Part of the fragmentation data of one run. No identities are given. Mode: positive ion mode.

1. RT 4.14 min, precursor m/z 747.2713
127.0382, 8
145.0468, 6
187.0586, 5
189.0532, 44
190.0572, 7
205.0691, 3
243.1005, 31
244.1030, 4
261.1108, 100
262.1147, 16
263.1172, 3
271.0819, 4
279.1214, 5
289.0925, 3
301.0690, 4
307.0993, 2
415.1251, 2
433.1321, 4

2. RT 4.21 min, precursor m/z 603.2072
187.0594, 3
189.0543, 8
189.0895, 41
190.0926, 5
193.0482, 100
194.0519, 11
207.0997, 8
229.0840, 2
231.1003, 90
232.1027, 13
249.1111, 3

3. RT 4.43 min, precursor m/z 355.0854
98.9758, 10
109.0275, 5
116.9879, 5
131.0481, 17
140.9860, 4
150.0330, 4
158.9942, 12
159.0391, 8
161.0939, 9
168.0429, 14
173.0100, 7
173.0603, 7
175.0349, 9
177.0088, 10
177.0483, 59
186.0525, 17
187.0386, 7
189.0068, 5
189.0534, 79
190.0582, 7
201.0065, 12
201.0502, 9
202.0556, 4
209.0640, 6
219.0158, 9
222.0524, 6
231.0558, 8
243.0133, 5
243.0991, 38
299.0580, 8
317.0680, 43
318.0708, 8
335.0787, 100
336.0844, 11
349.0571, 4
353.0926, 5

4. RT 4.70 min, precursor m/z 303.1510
98.9750, 2
188.0696, 3
189.0529, 8
191.0790, 4
194.1112, 2
197.0766, 4
198.0861, 3
203.0713, 3
207.0868, 2
212.0984, 3
217.0908, 2
220.0950, 2
225.1036, 2
227.1042, 3
228.1042, 2
240.1264, 3
242.1065, 3
243.0940, 3
250.1017, 7
256.1008, 17
260.1245, 2
265.1074, 29
266.1507, 2
271.1428, 3
274.1476, 3
279.1422, 3
285.1432, 3
288.1444, 14
289.0547, 6
289.1515, 3
294.1463, 39
295.1443, 3
301.1044, 5
303.1503, 100

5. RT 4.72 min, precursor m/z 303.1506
183.0750, 3
189.0519, 2
191.0769, 6
192.0614, 2
192.0844, 4
195.0940, 2
197.0739, 3
204.1013, 4
206.0827, 3
207.0701, 3
210.0938, 2
211.0850, 3
212.0964, 3
217.0872, 2
218.1003, 4
220.0950, 3
221.1024, 2
223.0967, 2
240.1201, 2
242.0994, 2
245.0804, 2
246.1119, 3
250.0997, 9
256.0994, 14
265.1064, 32
271.0399, 2
274.1471, 3
280.1452, 3
285.1392, 3
288.1463, 18
289.0576, 6
289.1500, 5
294.1465, 39
295.1497, 3
296.1440, 3
303.1513, 100

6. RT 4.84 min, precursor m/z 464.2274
127.0370, 2
145.0988, 4
181.0864, 18
196.1106, 100
197.1141, 16
198.1268, 5
201.1628, 9
210.1239, 6
224.1027, 2
226.1209, 5
233.1182, 3
236.1383, 2
238.1223, 5
238.1565, 3
239.1273, 2
248.1442, 5
266.1577, 5
267.1506, 2
284.1610, 3
303.1767, 2

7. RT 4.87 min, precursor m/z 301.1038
189.0534, 3
198.0538, 7
213.0775, 11
239.0581, 3
240.0643, 3
241.0721, 100
242.0423, 3
242.0753, 18
243.0547, 3
244.0593, 9
257.0667, 5
258.0760, 6
269.0671, 90
270.0683, 14
272.0539, 5
286.0460, 13
286.0681, 14
287.0772, 95
288.0810, 12

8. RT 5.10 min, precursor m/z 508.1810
204.0639, 100
205.0665, 14
242.0835, 12
260.1259, 90
261.1295, 14
289.0485, 32
423.2319, 5
447.2411, 7
461.2116, 5
463.2314, 6
465.2475, 23
491.2270, 20

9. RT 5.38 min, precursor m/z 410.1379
168.0416, 2
172.0515, 3
177.0485, 7
189.0524, 8
228.0544, 3
237.0582, 8
246.0540, 5
254.0690, 18
255.0599, 7
259.0618, 2
260.0519, 3
262.0670, 2
263.0738, 30
265.0605, 3
268.0652, 4
269.0678, 3
271.0805, 2
274.0699, 2
280.0850, 100
280.3159, 2
281.0862, 5
289.0892, 62
290.0923, 3
317.0688, 3
335.0789, 7

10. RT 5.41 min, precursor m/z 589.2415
139.0389, 4
283.0927, 8
329.1345, 100
330.1387, 19
331.1406, 2
574.1281, 3

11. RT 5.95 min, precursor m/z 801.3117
185.0197, 2
369.1667, 100
370.1700, 21
371.1743, 3
455.1311, 11
456.1343, 2

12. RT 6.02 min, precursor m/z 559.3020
72.0815, 2
137.1310, 4
145.0269, 15
149.0576, 2
177.0534, 100
178.0569, 12
189.0535, 9
243.0985, 3
248.1270, 40
249.1300, 8
261.1081, 2
283.0921, 17
284.0959, 3
301.1048, 5
312.1797, 17
313.1826, 3
383.2536, 17
384.2563, 4
531.3056, 8
532.3083, 3
559.3011, 35

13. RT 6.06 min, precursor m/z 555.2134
180.0774, 2
184.1102, 2
208.1125, 4
270.0748, 3
272.0561, 3
286.0695, 8
298.0712, 7
310.0702, 3
448.1414, 3
449.1485, 4
463.1639, 10
464.1711, 2
466.1472, 9
481.1759, 100
482.1769, 33
483.1810, 6

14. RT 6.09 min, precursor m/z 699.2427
327.1194, 100
328.1214, 16
329.1246, 2
365.0618, 4
380.0868, 4
395.1094, 23
396.1100, 4

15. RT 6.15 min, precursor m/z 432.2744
138.0537, 3
138.0901, 4
154.0489, 55
155.0529, 5
164.0689, 3
180.0651, 6
192.0654, 3
210.0743, 19
228.0853, 100
229.0891, 10
372.2530, 3
432.2741, 89

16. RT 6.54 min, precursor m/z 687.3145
163.0359, 3
185.0208, 5
193.1171, 3
329.1703, 6
337.1399, 16
338.1438, 9
355.1513, 21
356.1555, 7
391.1699, 3
516.1745, 18
517.1816, 25
518.1890, 9
525.2791, 10
526.2780, 4
687.3140, 100

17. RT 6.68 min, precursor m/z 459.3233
241.1549, 100
242.1581, 15
243.1550, 2
259.1644, 22
260.1682, 5

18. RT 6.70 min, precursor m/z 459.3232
241.1543, 100
242.1588, 12
259.1676, 30
356.2418, 4

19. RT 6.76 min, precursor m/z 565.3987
265.1621, 3
314.1890, 7
314.6902, 3
321.7007, 7
322.2032, 3
347.2317, 3
356.2360, 100
356.7377, 49
357.2395, 13
357.7398, 2
358.2332, 2
365.2410, 20
365.7422, 11
366.2446, 3
367.7440, 2
456.3143, 7
456.8172, 5

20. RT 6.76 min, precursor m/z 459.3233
237.1306, 2
241.1551, 100
242.1583, 15
256.1578, 5
259.1652, 20
260.1703, 3
265.1626, 8
314.1888, 18
314.6909, 9
315.1912, 3
321.7001, 7
322.2025, 5
323.1969, 2
347.2339, 2
356.2361, 47
356.7382, 31
357.2388, 9
365.2406, 8
365.7425, 6

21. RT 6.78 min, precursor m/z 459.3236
203.0331, 4
241.1548, 100
242.1590, 13
259.1657, 27
260.1707, 3
265.1620, 4
282.1747, 2
314.1888, 3
314.6945, 3
356.2378, 10
356.7403, 8
365.2352, 3

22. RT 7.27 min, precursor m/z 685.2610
196.0127, 5
214.0221, 4
240.0006, 25
241.0061, 4
271.1683, 4
297.1055, 5
313.1039, 100
314.1078, 19
328.0855, 3
331.1129, 4
514.1252, 64
515.1295, 33
516.1292, 5
685.2604, 70

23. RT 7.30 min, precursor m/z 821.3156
189.0530, 2
261.1074, 4
266.1516, 3
283.0925, 11
301.1019, 9
421.2330, 10
543.2078, 4
561.2095, 39
562.2184, 9
563.2246, 3
821.3138, 100

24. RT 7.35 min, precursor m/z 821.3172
219.0642, 1
244.1127, 2
261.1077, 2
262.1183, 1
283.0920, 9
284.0971, 2
301.1034, 8
543.1991, 7
544.2049, 1
561.2097, 31
562.2134, 11
563.2130, 3
821.3141, 100

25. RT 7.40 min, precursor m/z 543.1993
189.0525, 2
190.0558, 3
283.0932, 100
284.0975, 20
543.1979, 32

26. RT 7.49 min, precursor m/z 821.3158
189.0522, 2
243.1020, 1
261.1121, 1
262.1151, 1
265.0805, 2
275.1214, 2
283.0925, 52
284.0969, 8
285.1014, 1
301.1037, 8
302.1041, 2
525.1880, 4
526.1907, 2
543.1984, 38
544.2013, 14
545.2052, 3
561.2075, 11
562.2115, 3
579.2198, 2
821.3150, 100

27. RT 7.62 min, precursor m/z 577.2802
119.0492, 6
131.0508, 2
163.0379, 100
164.0418, 13
175.0363, 8
187.0401, 3
189.0536, 40
190.0562, 5
201.0530, 3
203.0708, 2
243.1009, 23
244.1037, 5
261.1101, 11
423.1446, 5

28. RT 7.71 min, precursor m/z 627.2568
255.1000, 39
283.0917, 100
284.0963, 10
315.1193, 15
367.1506, 25
368.1503, 12
435.2138, 33
436.2184, 21
623.0240, 5
624.0349, 62
625.0430, 9
625.3238, 6
627.2572, 59

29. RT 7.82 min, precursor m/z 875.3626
212.0458, 1
241.0481, 2
244.0358, 2
283.0932, 9
284.1019, 1
301.1019, 1
453.2266, 3
454.2297, 1
501.1530, 3
504.1359, 4
543.2009, 6
544.1999, 2
559.1922, 2
561.2095, 2
615.2526, 13
616.2620, 4
617.2606, 2
713.3284, 3
714.3361, 2
875.3615, 100

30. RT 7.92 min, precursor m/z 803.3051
283.0941, 20
284.0978, 3
543.1996, 76
544.2017, 26
545.2075, 5
803.3044, 100

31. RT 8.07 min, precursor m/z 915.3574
240.0032, 7
244.1055, 4
261.1144, 5
267.0947, 4
282.0866, 4
283.0928, 42
284.0962, 6
484.1138, 9
485.1161, 4
501.1472, 9
504.1425, 14
505.1469, 3
527.2137, 4
543.2011, 39
544.2070, 15
559.1962, 9
560.1943, 3
561.2250, 3
655.2490, 3
714.3328, 10
715.3362, 5
744.2167, 47
745.2219, 39
746.2239, 9
746.3261, 4
747.3239, 4
915.3571, 100

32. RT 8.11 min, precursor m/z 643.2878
283.0915, 7
301.1402, 10
302.1418, 4
329.1348, 100
330.1370, 13
331.1373, 5
337.1400, 9
481.2513, 19
482.2644, 7
643.2880, 97

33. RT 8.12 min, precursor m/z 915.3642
262.1178, 5
283.0912, 20
453.2243, 9
454.2291, 6
455.2408, 5
484.1131, 6
486.1257, 4
543.1967, 16
544.2016, 7
655.2526, 5
744.2203, 33
745.2228, 19
915.3582, 100

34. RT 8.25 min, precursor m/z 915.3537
212.0400, 7
243.0993, 4
283.0891, 10
454.2375, 5
533.2064, 17
534.2238, 5
561.2084, 34
562.2132, 11
637.2488, 7
678.2679, 8
713.3421, 8
714.3380, 25
746.3220, 14
747.3357, 12
915.3522, 100

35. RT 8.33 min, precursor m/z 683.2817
283.0927, 4
301.1068, 6
301.1411, 57
302.1425, 11
303.1483, 4
329.1344, 100
330.1386, 25
377.1368, 12
378.1372, 6
414.2052, 5
481.2572, 21
482.2638, 26
483.2623, 7
514.2545, 4
683.2850, 70

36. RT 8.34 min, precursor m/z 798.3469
187.0353, 4
189.0522, 46
190.0568, 9
243.0995, 44
244.1045, 9
261.1112, 100
262.1158, 18
283.0890, 35
431.1613, 4
449.1581, 5
521.2208, 15
522.2197, 5
525.1891, 6
543.2017, 25

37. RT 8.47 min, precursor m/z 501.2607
283.0923, 100
284.0968, 16
285.0947, 3
501.2606, 45

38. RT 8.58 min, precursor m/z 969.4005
153.1298, 7
283.0963, 7
337.1420, 4
538.1514, 5
579.2358, 5
587.2484, 5
597.2436, 12
598.2485, 9
615.2642, 5
798.2675, 25
799.2664, 23
800.2672, 8
800.3755, 5
969.4037, 100

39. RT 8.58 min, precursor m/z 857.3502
261.1142, 2
283.0934, 6
284.0943, 3
515.2068, 4
516.2114, 2
543.2003, 28
544.2055, 8
545.2039, 3
597.2535, 2
695.3186, 5
696.3246, 3
728.3054, 1
857.3539, 100

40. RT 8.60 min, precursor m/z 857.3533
243.0976, 2
283.0937, 7
515.2020, 8
516.2067, 3
543.1995, 34
544.2041, 10
545.2003, 3
597.2466, 2
695.3199, 5
696.3295, 3
697.3260, 2
728.3220, 2
857.3511, 100

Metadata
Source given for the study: food metagenome
Instrument: maXis
Study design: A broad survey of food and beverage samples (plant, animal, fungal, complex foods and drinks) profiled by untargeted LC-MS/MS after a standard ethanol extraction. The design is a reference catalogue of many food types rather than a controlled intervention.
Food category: food_source_plant
Extract: ethanol-water (19:1)
Setting: solid material, frozen
Material: Orange_raw
Method: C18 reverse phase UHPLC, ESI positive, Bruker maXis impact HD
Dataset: GFOP - Food - Beverage - Data set 1
Tags: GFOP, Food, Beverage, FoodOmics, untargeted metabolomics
